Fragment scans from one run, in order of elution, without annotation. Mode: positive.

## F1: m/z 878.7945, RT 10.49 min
strong (>30%): 878.794
medium (5-30%): 577.506 578.510 579.516 580.525 581.527 603.523 604.530 605.532
weak (<5%): 263.239 339.295 575.510 576.500 577.550 577.694 581.551 601.523 602.514 602.530 606.542 607.544 861.775 875.956

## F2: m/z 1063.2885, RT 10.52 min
strong (>30%): 355.070 371.099 1063.297
medium (5-30%): 207.025 281.051 341.022 429.089 445.118 503.100 874.770 905.741
weak (<5%): 221.084 223.062 266.988 295.093 297.082 359.014 576.505

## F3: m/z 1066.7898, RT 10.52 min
strong (>30%): 1066.796
medium (5-30%): 355.070 356.076 357.065 358.062 371.104 372.103 446.117 879.719 880.753 905.759 1006.736 1022.727
weak (<5%): 223.063 281.050 341.021 342.023 343.016 356.061 356.097 373.108 374.099 417.039 432.070 856.626 905.728 906.754 908.767

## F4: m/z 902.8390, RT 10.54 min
strong (>30%): 601.512 602.520 603.525 604.535 605.540 885.777
medium (5-30%): 577.514 578.520 579.524 599.501 600.506 607.553 628.536 629.538 867.767
weak (<5%): 263.236 265.251 339.286 340.292 576.501 606.550 627.530 899.896

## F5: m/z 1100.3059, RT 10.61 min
strong (>30%): 355.070 1100.304
medium (5-30%): 281.050 341.020 371.100 429.086 445.121 503.109
weak (<5%): 207.030 223.064 223.074 266.997 295.104 297.085 299.066 356.062 369.123 415.033 503.121 519.147 577.107 605.542 829.729 881.761 1055.714 1055.746

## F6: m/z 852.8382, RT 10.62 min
strong (>30%): 552.506 553.509 578.520 579.524
medium (5-30%): 551.500 577.515
weak (<5%): 239.236 240.239 265.253 549.480 550.488 580.535 581.541 606.553 607.555 835.765

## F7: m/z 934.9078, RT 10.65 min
strong (>30%): 102.129
medium (5-30%): 917.763 931.769
weak (<5%): 60.084 74.099 75.103 527.290 577.502 611.534

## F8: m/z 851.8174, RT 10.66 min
strong (>30%): 551.502 552.506 577.518 578.522
weak (<5%): 239.237 549.485 550.490 579.534 580.536 606.553 834.759

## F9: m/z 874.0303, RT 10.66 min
strong (>30%): 552.510 576.514 578.519 600.513 786.599 856.730
medium (5-30%): 184.079 200.236 551.498 551.515 552.475 574.480 574.588 575.491 576.604 577.514 586.649 599.491 599.513 602.518 856.836 856.869
weak (<5%): 247.240 574.510 575.472 577.496 577.534 603.520

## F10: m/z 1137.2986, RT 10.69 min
strong (>30%): 281.049 355.068 371.100 429.088 445.119
medium (5-30%): 223.065 267.009 285.020 295.100 299.068 341.019 355.101 359.020 369.350 429.112 503.102 519.150
weak (<5%): 221.086 225.036 266.995 268.971 272.197 282.012 415.031 415.050 519.115 890.827

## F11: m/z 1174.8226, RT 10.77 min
strong (>30%): 355.070 1174.826
medium (5-30%): 281.047 341.015 371.101 429.083 445.118 446.115 1171.018
weak (<5%): 221.083 223.060 223.078 266.997 285.009 297.093 356.061 359.028 369.351 372.097 430.093 503.105 504.097 519.142 601.524 627.544 629.527 629.561 631.568

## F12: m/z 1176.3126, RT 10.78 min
strong (>30%): 1176.330
medium (5-30%): 281.049 341.017 355.068 356.070 357.069 371.101 372.101 373.094 429.078 430.092 445.118 446.126
weak (<5%): 221.080 223.067 266.995 282.052 297.077 299.060 343.022 359.023 429.097 447.110 447.122 503.115 504.104 519.155 577.138

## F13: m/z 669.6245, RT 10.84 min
strong (>30%): 370.354 371.359 372.362 669.626
medium (5-30%): 369.352
weak (<5%): 135.117 136.120 147.116 148.121 161.132 162.136 176.154 190.167 205.188 206.200 216.183 218.197 220.211 230.198 234.228 243.212 244.216 245.218 246.231 248.242 259.236 260.244 300.276

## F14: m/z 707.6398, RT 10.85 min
strong (>30%): 59.064 690.465 707.641
weak (<5%): 610.511

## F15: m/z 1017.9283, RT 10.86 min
strong (>30%): 369.353 1017.926
medium (5-30%): 551.500 579.531
weak (<5%): 130.155 147.116 161.132 175.147 233.224 243.211 257.229 352.217 369.142 607.561 647.587 649.580 737.709 859.736 871.767 883.754 883.793 935.802 957.702 957.745 957.785 973.741

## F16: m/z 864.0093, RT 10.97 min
strong (>30%): 563.535 564.541 589.552 590.556
medium (5-30%): 577.504 578.520 604.543 846.794 846.826
weak (<5%): 562.524 565.514 566.534 577.531 579.535 590.508 590.593 591.554 592.542 592.579 804.704

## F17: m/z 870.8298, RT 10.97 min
strong (>30%): 581.538 582.543 870.825
medium (5-30%): 580.536 583.544
weak (<5%): 579.528 597.481 750.565 783.561 810.608

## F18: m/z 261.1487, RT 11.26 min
strong (>30%): 98.977 99.982
medium (5-30%): 158.994
weak (<5%): 159.997

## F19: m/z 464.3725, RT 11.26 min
strong (>30%): 74.098 88.114 149.020 341.017 429.085 447.109 447.328 464.366
medium (5-30%): 149.049 181.013 223.061 223.078 315.005 343.004 361.018 429.241 431.079
weak (<5%): 102.128

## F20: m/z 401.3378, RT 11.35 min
strong (>30%): 401.333
medium (5-30%): 88.113 88.120 128.950 340.966 341.091 365.320
weak (<5%): 289.072

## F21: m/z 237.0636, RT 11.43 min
strong (>30%): 98.977 116.968 158.996 159.031 195.036 219.050
medium (5-30%): 154.975 177.015 177.052 195.014 237.061
weak (<5%): 114.950 133.098

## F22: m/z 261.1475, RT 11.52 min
strong (>30%): 98.976 99.979 158.994 159.027 160.001
medium (5-30%): 116.991 140.006 140.976 141.005 156.987 159.005 159.039 160.021 178.020 201.049 242.964
weak (<5%): 64.029 160.030 178.046 201.073

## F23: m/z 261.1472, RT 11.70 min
strong (>30%): 98.976 201.027
medium (5-30%): 99.978 140.001 140.959 141.002 158.994 159.032 159.990 160.039 177.002 180.976 242.966
weak (<5%): 62.988 102.972 124.024 140.982 141.043 159.007 159.022 159.998 178.039 200.065 200.923 201.065 201.120 220.053 226.116

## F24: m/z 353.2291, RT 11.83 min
strong (>30%): 353.230
weak (<5%): 88.112 105.031 107.970 128.962 148.038 149.021 162.948 178.995 203.024 223.946 232.922 232.944 248.996 251.088 262.094

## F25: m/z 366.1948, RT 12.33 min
strong (>30%): 88.113 279.093
medium (5-30%): 201.046 366.199
weak (<5%): 220.970 325.139

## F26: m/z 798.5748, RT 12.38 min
strong (>30%): 391.284
medium (5-30%): 149.023 167.033 279.159
weak (<5%): 71.088 113.133 261.149 408.305 738.403

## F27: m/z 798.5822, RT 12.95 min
strong (>30%): 391.283
medium (5-30%): 149.023 167.033 279.159 798.575
weak (<5%): 113.132 261.150 408.308

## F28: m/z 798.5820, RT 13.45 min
strong (>30%): 391.284
medium (5-30%): 149.023 167.034 279.159 798.589
weak (<5%): 113.133 261.147 408.312 738.407

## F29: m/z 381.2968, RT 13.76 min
strong (>30%): 381.297
medium (5-30%): 102.128 260.959 280.096 320.952
weak (<5%): 88.114 103.134 107.967 128.955 172.943 202.048 216.982 234.997 278.969 279.095 298.950 320.972 321.010 321.098 321.214

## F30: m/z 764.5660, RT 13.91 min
strong (>30%): 764.572
medium (5-30%): 102.128 579.532
weak (<5%): 729.395 747.485

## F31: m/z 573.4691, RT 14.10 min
strong (>30%): 573.464
medium (5-30%): 59.063 88.112 413.264
weak (<5%): 182.187 183.199 415.263 453.192 513.184

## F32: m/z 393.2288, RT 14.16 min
strong (>30%): 149.023 150.026 151.029
medium (5-30%): 167.033 168.036 169.038 272.938 281.165
weak (<5%): 57.073 58.075 71.087 72.091 113.133 114.137 121.026 122.031 128.954 244.933 262.148 271.937 280.161 290.951 311.125 332.919 332.947 333.000 333.020

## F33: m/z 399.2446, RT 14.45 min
strong (>30%): 256.961 338.968
medium (5-30%): 180.980 274.974 339.152 356.981 399.244
weak (<5%): 74.096 128.952 234.898 299.169 312.960 380.916

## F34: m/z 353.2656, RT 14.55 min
strong (>30%): 232.920 292.994 293.081
medium (5-30%): 98.978 102.126

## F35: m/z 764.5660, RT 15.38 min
strong (>30%): 764.568
medium (5-30%): 102.128 579.529
weak (<5%): 88.115

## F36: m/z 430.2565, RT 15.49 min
strong (>30%): 88.113
medium (5-30%): 102.129 369.872 369.943 369.990
weak (<5%): 333.303

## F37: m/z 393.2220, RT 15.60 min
strong (>30%): 149.023 150.027 151.028
medium (5-30%): 71.088 167.032 168.037 169.038 272.939 281.166 332.963
weak (<5%): 57.073 58.075 98.973 113.133 121.031 122.029 128.953 244.924 263.015 270.994 271.938 280.160 287.901 288.989 290.942 315.932 332.920 333.013

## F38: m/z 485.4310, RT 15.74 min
strong (>30%): 59.063 88.114 305.111 338.941 380.986 485.424
medium (5-30%): 102.127 172.984 323.115 365.150 381.007 383.150 398.998 425.026 425.195

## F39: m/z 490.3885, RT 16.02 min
strong (>30%): 100.113 371.241 490.391
medium (5-30%): 88.114 341.998
weak (<5%): 83.086 102.126 149.022 415.931

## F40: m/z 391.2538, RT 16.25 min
strong (>30%): 149.023
medium (5-30%): 167.034 279.159
weak (<5%): 57.072 71.087 113.133 121.029 261.149

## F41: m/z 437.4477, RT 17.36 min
strong (>30%): 88.112 256.963 274.976 420.315
medium (5-30%): 59.062 149.023 150.026 272.973 276.164 316.987 317.022 323.122 350.343 377.001 377.123 377.198 377.245 392.284 402.343 437.444
weak (<5%): 102.127 175.122 204.980 316.911 334.990 335.034 375.218 377.175

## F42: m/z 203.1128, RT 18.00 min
strong (>30%): 82.999 101.009 143.056
medium (5-30%): 102.010 119.019 143.020 161.029 161.066 203.110
weak (<5%): 101.973 102.954 111.005 123.084 125.015 151.075 155.086 161.098 161.966 168.101 173.107 185.044 185.092

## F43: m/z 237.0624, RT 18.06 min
strong (>30%): 98.976 158.997
medium (5-30%): 56.967 116.968 116.987 159.034 177.008 177.041 195.035 219.016 219.053
weak (<5%): 54.987 71.954 88.935 114.951 117.019 134.981 152.988 157.053 164.953 192.902 195.961 218.950 219.085 220.119

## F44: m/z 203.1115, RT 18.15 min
strong (>30%): 83.000 101.009 119.019 143.054
medium (5-30%): 125.025 143.018 161.070 161.969 203.114
weak (<5%): 71.953 83.020 84.014 98.101 98.974 102.005 102.022 111.006 116.077 119.083 124.992 125.060 157.099 161.027 168.105 184.997 185.111 187.125

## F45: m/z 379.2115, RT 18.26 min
strong (>30%): 214.953 256.966
medium (5-30%): 172.944 196.939 230.917 232.960 250.972 257.000 258.954 274.967 275.008 276.986 316.980 319.002 337.007
weak (<5%): 98.980 149.023 154.929 174.941 186.937 212.972 218.980 228.938 230.903 256.882 276.960 293.025 316.946

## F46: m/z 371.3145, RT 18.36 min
strong (>30%): 59.062 268.975 354.214
medium (5-30%): 101.063 129.056 166.949 179.005 266.974 266.989 267.004 268.268 298.985
weak (<5%): 72.046 88.114 194.959

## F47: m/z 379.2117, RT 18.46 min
strong (>30%): 214.953
medium (5-30%): 149.023 172.942 196.943 232.964 256.964 257.000 258.961 274.974 275.012 318.999
weak (<5%): 98.976 112.921 145.908 154.934 198.959 214.987 216.952 257.965 276.956 276.978 293.025 318.973 334.928 337.001 379.212

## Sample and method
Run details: run type: pooled QC
Dataset: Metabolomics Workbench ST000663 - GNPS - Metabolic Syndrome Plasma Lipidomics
